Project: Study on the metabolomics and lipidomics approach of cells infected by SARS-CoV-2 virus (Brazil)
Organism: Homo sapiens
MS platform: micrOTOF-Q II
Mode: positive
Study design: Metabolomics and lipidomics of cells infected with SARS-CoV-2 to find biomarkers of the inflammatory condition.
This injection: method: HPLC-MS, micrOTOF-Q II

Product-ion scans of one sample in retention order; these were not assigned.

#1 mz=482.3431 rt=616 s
87.1078 2
98.9809 8
104.1044 100
105.1119 4
124.9960 23
130.1545 3
190.8580 2
310.3073 5
335.2343 2
340.9658 2
341.3024 95
342.3042 21
343.3781 2
421.2586 3
449.3436 2
480.3384 21

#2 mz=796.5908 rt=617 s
98.9755 4
105.1306 3
125.0168 10
126.0025 4
147.9765 4
184.0756 10
300.1864 5
473.2748 6
478.3109 3
487.2002 3
528.3603 3
570.5255 5
613.5714 2
628.5311 5
656.5460 3
663.1423 2
737.4868 6
738.4528 6
740.4802 3
758.5400 3
760.6054 2
761.5450 3
766.5670 2
780.5432 5
781.6555 2
783.5530 8
786.6111 3
788.5594 3
792.2542 4
793.3848 4
796.6015 100

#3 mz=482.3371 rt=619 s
98.9787 9
104.1034 41
105.1139 4
124.9974 13
310.3061 6
341.3044 100
342.3072 22
343.3068 3
421.2767 4
464.3224 3
480.3449 4

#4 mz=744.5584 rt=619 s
86.0899 3
104.1050 5
109.0946 5
110.1161 4
125.0015 13
155.0217 3
184.0844 13
264.2588 3
290.2785 3
307.2790 3
314.2773 3
315.2838 4
330.3070 2
341.2672 3
385.2705 3
464.3181 3
483.3404 2
534.7673 3
547.3304 3
559.7815 3
595.1523 3
599.5038 3
600.5102 13
601.5109 29
602.5238 4
602.8068 3
603.5321 65
604.5355 38
605.5338 6
606.7218 2
683.0258 3
685.4197 2
741.4900 3
742.5025 32
742.8568 3
744.5612 100

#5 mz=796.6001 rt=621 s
104.1000 6
107.0866 7
109.1015 3
124.9990 29
184.0718 31
262.2338 8
327.2844 4
343.8435 3
358.2896 5
362.3424 6
505.3470 4
510.4307 5
511.3228 4
549.6427 3
549.9860 3
577.5060 6
656.5618 3
674.4497 6
738.4526 11
739.4780 6
748.6570 3
749.3218 5
760.5450 3
761.7182 5
780.5561 10
782.6302 5
783.6115 4
787.6423 4
788.6167 3
791.6306 4
793.9556 4
794.1985 3
796.5973 100

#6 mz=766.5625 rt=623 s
98.9725 2
105.0699 6
108.0807 2
119.0792 4
121.1025 3
124.9991 8
184.0657 4
304.2294 2
339.2733 4
341.3108 3
342.3019 2
346.0184 2
438.1146 2
446.3143 2
480.2970 2
481.3577 2
484.2611 2
490.3356 2
526.3112 2
620.4607 2
623.4869 3
625.5043 11
626.5355 4
627.5255 68
628.5320 29
628.9133 3
629.5556 5
650.6528 3
707.4894 3
708.4749 2
710.4669 3
738.4196 2
758.5806 2
763.6042 14
764.5878 8
766.5654 100

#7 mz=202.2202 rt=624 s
97.9331 5
100.1072 89
101.1123 12
129.1447 8
142.1567 100
143.1545 13
146.1410 5

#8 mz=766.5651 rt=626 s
104.1101 3
105.0696 3
107.0973 3
121.0883 3
124.9957 6
134.1077 3
184.0858 5
341.3060 4
342.3415 3
361.2734 2
365.0602 2
376.3813 2
424.2962 3
455.2137 3
461.2862 2
482.3147 3
526.2957 4
531.8703 2
573.1656 3
623.7770 2
625.5244 12
626.5073 6
627.5359 35
628.5348 21
629.5607 4
630.5150 2
683.3181 3
720.4451 2
721.4940 2
723.5300 3
758.5815 3
759.5224 3
762.6550 3
763.5764 32
764.5794 14
766.5643 100

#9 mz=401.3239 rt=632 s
91.0474 14
95.0716 11
95.1316 3
96.9945 7
98.9883 16
105.0623 6
107.0438 13
111.0788 11
121.1022 15
131.1047 14
139.0624 3
263.2253 8
273.1968 20
277.2146 76
278.0316 7
278.1972 17
280.0053 15
281.2090 9
290.7180 6
293.1999 8
295.2265 100
296.2448 22
321.2017 9
345.9934 7
347.3045 9
348.2865 11
351.3468 11
364.8979 4
365.3059 50
366.2924 37
366.4250 4
383.3083 12
398.9436 6
399.3272 14

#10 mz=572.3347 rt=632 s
104.1102 13
105.0701 1
109.0946 7
124.9980 19
133.0816 3
133.1399 2
184.1392 9
190.9857 2
242.8076 3
277.2142 4
286.1044 5
291.9146 3
315.2801 5
327.2114 9
342.3018 5
365.3274 4
370.9200 2
371.2153 13
373.1079 3
373.2507 10
383.2430 9
389.2724 5
391.2987 6
401.3512 6
418.2994 8
433.3210 6
478.3052 2
500.3589 7
553.4174 5
554.4645 4
557.3840 6
567.5967 3
569.1110 2
569.4750 5
570.4334 7
572.3270 100

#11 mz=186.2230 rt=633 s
128.0789 9
129.9210 18
130.1559 100
131.1696 23
186.2198 52

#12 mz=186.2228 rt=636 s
130.1551 100
131.1584 32
135.8554 3
172.8554 3
186.2250 14

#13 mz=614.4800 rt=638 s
115.0312 5
133.0799 5
142.1619 5
265.1504 3
283.0412 3
283.1731 6
299.0622 5
315.3438 4
316.2905 3
327.2001 11
330.1384 3
338.2633 5
339.2784 3
356.0737 3
356.1920 5
357.0715 4
371.2285 8
372.2261 10
373.1050 4
379.3191 2
413.0795 2
414.2491 2
414.9633 2
415.2526 100
416.2529 25
417.2580 5
420.1823 3
420.9647 3
453.2603 4
533.4205 3
559.2701 3
561.2596 4
571.3282 4
580.3619 4
599.4457 3
614.4779 39

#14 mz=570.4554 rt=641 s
98.9742 21
104.0951 16
110.1019 11
125.0005 25
133.0804 14
173.1616 7
184.0730 7
199.0614 8
277.2171 7
280.2708 9
283.1861 11
309.1858 6
312.3038 7
321.2433 5
368.3599 7
370.2739 4
370.8593 8
371.2247 100
372.0927 7
372.2259 38
373.2251 4
381.0897 7
384.3329 9
389.2506 11
399.2465 6
421.2449 8
458.4325 8
515.4439 5
517.7419 4
519.4220 7
551.4305 8
552.9379 8
553.4319 13
568.0557 4
568.3628 6
568.5561 4

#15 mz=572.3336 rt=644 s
89.0506 2
98.9804 5
104.1035 9
125.0023 17
184.0768 6
267.1801 4
283.2739 4
286.1035 7
327.2191 11
342.0230 5
346.0236 5
371.2208 39
372.2367 11
374.8891 1
396.7720 3
404.2944 4
446.0052 2
446.1977 2
454.3182 3
458.1089 1
463.3883 6
481.3612 4
489.1728 1
533.2404 6
535.3928 5
537.3766 6
553.4176 13
554.4345 6
568.2006 3
570.4315 13
572.3326 100

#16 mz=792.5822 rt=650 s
93.0648 4
104.1027 4
124.9987 29
184.0838 13
187.8973 3
209.2504 3
265.2416 5
308.2775 5
339.3304 4
341.3109 5
343.1627 4
379.3124 3
391.2842 3
431.2829 5
526.3029 3
528.3588 4
603.5729 3
653.5446 15
654.5441 2
721.4847 2
723.4976 3
734.5415 2
752.4951 4
753.6063 3
758.5596 4
759.5521 3
780.5379 11
782.4266 3
782.5773 7
783.5768 4
786.6349 5
786.8216 3
789.4215 3
789.6543 4
789.9413 3
792.5784 100

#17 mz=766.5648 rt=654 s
91.0482 5
95.0831 3
97.0977 2
98.9799 4
104.0973 4
105.0604 2
116.1359 2
123.1186 3
125.0241 2
146.9830 2
184.0761 6
186.0910 1
330.2707 3
339.2760 2
367.2802 2
373.8146 2
422.1313 2
526.3047 3
575.4812 2
578.6079 1
623.5024 13
624.4968 12
625.5075 22
626.5176 12
627.5211 13
628.5585 6
629.5374 2
637.7346 2
642.3458 2
731.4276 2
758.5648 3
759.5551 2
762.6084 2
763.5824 13
764.5937 10
766.5675 100

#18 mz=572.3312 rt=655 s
107.0802 9
109.0978 4
112.0974 7
125.0002 50
184.0645 5
266.1767 7
279.9464 4
286.0901 6
289.2229 6
299.2881 10
302.9417 3
321.1266 3
335.1623 6
335.2689 8
371.2148 20
372.2148 10
373.2325 8
392.9213 2
403.2218 7
481.0648 3
487.3497 5
504.3598 7
506.5262 6
508.5435 5
519.3799 4
538.2933 3
538.3994 6
553.4440 8
553.7722 4
570.4291 8
570.5658 3
572.3349 100

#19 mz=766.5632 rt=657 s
86.0864 2
100.9847 2
101.0885 2
104.1059 3
105.0812 1
107.0913 2
109.1000 2
117.0783 2
121.1050 2
125.0014 6
128.0756 1
131.0891 2
184.0787 8
185.0936 2
326.3267 1
436.3648 1
623.5026 14
624.5114 11
624.7795 1
625.5222 19
625.7081 2
626.5256 8
627.5225 18
628.5332 2
629.5374 4
690.4097 1
723.4710 1
725.5286 2
758.5600 8
759.6059 2
762.5829 3
763.6000 10
763.9434 2
764.5281 6
764.8307 2
766.5695 100

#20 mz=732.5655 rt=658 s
86.0891 1
98.9786 3
104.1049 2
124.9983 17
183.9866 1
184.0727 17
185.0693 2
255.1881 1
256.2078 1
308.3096 1
356.3556 2
365.2512 1
377.2585 1
384.3169 1
387.2916 1
392.3002 2
393.8570 1
397.2470 1
423.1802 1
477.3105 1
549.3726 1
557.3988 1
589.5394 2
590.7283 1
645.4418 1
676.4584 1
679.5851 1
715.6110 1
717.4896 2
718.5250 1
727.4940 1
729.5029 1
729.6523 1
730.5491 7
730.9168 1
732.5605 100

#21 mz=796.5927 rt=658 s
86.0904 2
91.0491 3
104.1019 8
124.9990 7
126.0044 3
162.9561 3
184.0606 6
185.0763 3
262.2573 2
311.2265 2
358.2993 3
468.0575 2
469.2706 3
469.5021 4
478.3081 3
482.3693 2
555.9744 3
612.9491 2
614.7050 2
657.6039 2
729.9631 2
733.4675 2
737.4646 6
738.4459 4
739.4691 5
761.5730 2
774.7336 2
779.7965 2
780.5841 2
781.6498 2
782.1419 2
782.5590 3
786.6204 3
792.7714 2
794.4743 2
796.5956 100

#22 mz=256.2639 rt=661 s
93.0639 2
102.0912 16
103.1021 8
116.1126 6
125.1413 7
256.2628 100

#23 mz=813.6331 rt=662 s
100.9788 14
124.9943 12
184.0726 73
185.0768 14
260.2603 8
487.9063 16
524.3720 11
526.3658 9
578.3550 10
579.3721 13
594.3256 7
608.0227 15
631.5741 11
634.5645 11
659.4460 7
675.5510 12
718.5043 13
752.0254 13
755.5459 10
756.4825 9
757.5154 13
757.9177 9
758.2211 7
758.5631 100
758.7775 14
759.6116 33
759.8478 11
783.5603 6
796.3174 13
796.5138 14
797.7676 9
799.5942 13
799.8320 9
809.6455 6
812.0038 8
813.6310 71

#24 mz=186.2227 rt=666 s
100.0740 9
112.0733 10
130.1562 100
131.1569 16
186.2252 25

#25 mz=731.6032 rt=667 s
95.0751 2
98.9915 5
105.1047 2
124.9989 25
135.1183 3
184.0753 17
185.0704 2
264.2755 2
296.2942 1
314.1916 2
337.2773 2
338.1459 1
338.2658 2
341.2906 2
374.8262 2
392.2937 2
393.2764 2
439.3481 2
462.3142 2
476.3279 2
546.3455 2
547.3195 3
587.5282 2
588.5502 3
590.5593 2
595.3405 2
618.7412 1
713.5779 4
714.4849 3
717.4659 2
727.4320 2
727.5992 2
728.5374 2
729.4446 2
729.5881 7
731.5948 100

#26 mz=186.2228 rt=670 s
128.0425 11
128.1342 23
130.1609 100
131.1538 52

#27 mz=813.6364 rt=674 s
104.1187 12
124.9975 30
184.0751 22
185.1370 9
332.3591 12
419.2793 6
504.1178 3
536.3887 7
574.4547 3
580.3249 4
618.4320 8
714.4888 6
725.2626 8
734.6531 8
758.5756 56
759.3658 5
759.5293 13
760.2522 3
760.7659 4
780.5261 5
784.6122 6
785.5712 8
796.5450 4
798.5530 6
799.5807 6
806.6039 6
808.6188 8
809.7378 7
810.2686 3
811.1555 5
813.6354 100

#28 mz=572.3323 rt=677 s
98.9836 11
104.0994 5
124.9968 33
130.1623 7
184.0785 7
185.0787 7
286.0716 5
316.2531 3
318.9183 2
371.2218 22
372.2537 3
372.8536 3
383.2486 5
427.3326 3
445.4911 3
478.3933 4
489.3105 5
501.4070 4
513.2938 5
515.6591 1
516.1574 2
526.3229 5
536.4645 4
538.3085 3
554.3978 5
555.4786 2
569.1758 1
569.4383 7
570.4692 3
572.3317 100

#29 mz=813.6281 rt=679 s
86.0934 9
104.1032 7
124.9988 18
184.0746 24
283.9906 7
290.9854 7
299.1675 6
313.2702 7
443.2494 8
483.8849 7
573.3099 9
574.3526 6
589.3260 5
615.0367 4
617.4218 7
618.3508 6
689.4991 7
754.1271 4
755.6075 9
757.6407 4
757.9715 6
758.1439 3
758.5715 100
759.3607 8
759.5762 12
760.5814 14
760.8359 4
763.7108 4
764.6536 5
768.0674 3
795.0649 4
797.6281 2
799.5801 9
808.5950 10
811.9411 4
813.6214 100

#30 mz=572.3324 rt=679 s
91.0493 7
98.9836 11
104.1050 21
124.9995 30
142.8360 3
184.0747 16
185.1037 6
277.2149 5
286.1063 5
288.0966 7
307.2179 1
313.2665 2
327.1937 5
328.8401 2
363.3454 4
371.2227 17
372.2250 17
401.3419 6
404.9962 3
433.3137 3
460.2151 5
508.9220 5
515.2808 7
528.7015 2
555.4915 7
556.4012 3
569.6172 2
570.3920 3
572.3351 100
